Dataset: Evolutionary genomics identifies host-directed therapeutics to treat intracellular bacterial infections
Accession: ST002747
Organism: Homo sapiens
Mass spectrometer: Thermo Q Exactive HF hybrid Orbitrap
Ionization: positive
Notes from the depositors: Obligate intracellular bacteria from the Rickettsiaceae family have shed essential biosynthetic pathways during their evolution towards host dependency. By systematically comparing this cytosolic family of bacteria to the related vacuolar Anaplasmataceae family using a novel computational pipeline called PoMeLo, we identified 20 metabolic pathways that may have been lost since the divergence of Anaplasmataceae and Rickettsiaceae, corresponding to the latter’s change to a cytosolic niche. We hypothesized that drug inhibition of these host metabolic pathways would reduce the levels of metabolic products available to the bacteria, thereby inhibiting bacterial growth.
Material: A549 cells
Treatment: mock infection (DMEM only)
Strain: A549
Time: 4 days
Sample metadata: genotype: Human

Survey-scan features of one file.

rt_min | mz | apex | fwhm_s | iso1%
8.81 | 83.060 | 8.7e5 | 25 | -
8.81 | 157.061 | 7.2e5 | 17 | -
8.81 | 355.755 | 5.2e5 | 6 | 52
8.81 | 289.151 | 4.6e5 | 3 | -
8.81 | 125.071 | 4.3e5 | 15 | -
8.81 | 600.299 | 3.8e5 | 2 | -
8.81 | 104.071 | 2.8e5 | 13 | -
8.81 | 375.187 | 2.7e5 | 5 | -
8.81 | 97.076 | 2.7e5 | 7 | -
8.81 | 554.965 | 2.4e5 | 5 | -
8.81 | 107.070 | 2.3e5 | 20 | -
8.82 | 564.317 | 1.1e6 | 3 | 62
8.82 | 529.261 | 3.1e5 | 4 | -
8.82 | 456.162 | 3.0e5 | 3 | -
8.82 | 182.140 | 2.7e5 | 3 | -
8.83 | 269.161 | 2.8e6 | 5 | 18
8.83 | 183.147 | 1.7e6 | 3 | 7
8.83 | 472.609 | 1.6e6 | 3 | -
8.83 | 144.982 | 8.4e5 | 25 | -
8.83 | 473.277 | 6.3e5 | 3 | -
8.83 | 113.071 | 5.3e5 | 3 | -
8.83 | 146.980 | 4.9e5 | 16 | -
8.83 | 166.120 | 4.2e5 | 3 | -
8.83 | 214.969 | 4.1e5 | 8 | -
8.83 | 384.967 | 3.8e5 | 8 | -
8.83 | 498.156 | 3.5e5 | 3 | -
8.83 | 790.426 | 3.1e5 | 7 | 82
8.83 | 162.112 | 2.8e5 | 3 | -
8.83 | 801.417 | 2.3e5 | 4 | 89
8.84 | 189.173 | 2.1e6 | 4 | 7
8.84 | 106.086 | 1.7e6 | 24 | -
8.84 | 162.076 | 8.5e5 | 9 | -
8.84 | 98.984 | 6.9e5 | 7 | -
8.84 | 74.060 | 6.6e5 | 26 | -
8.84 | 117.102 | 4.8e5 | 4 | -
8.84 | 120.066 | 2.5e5 | 6 | -
8.84 | 210.158 | 2.5e5 | 4 | -
8.85 | 328.150 | 1.3e6 | 4 | 15
8.85 | 302.134 | 1.0e6 | 6 | 15
8.85 | 380.166 | 9.2e5 | 3 | 18
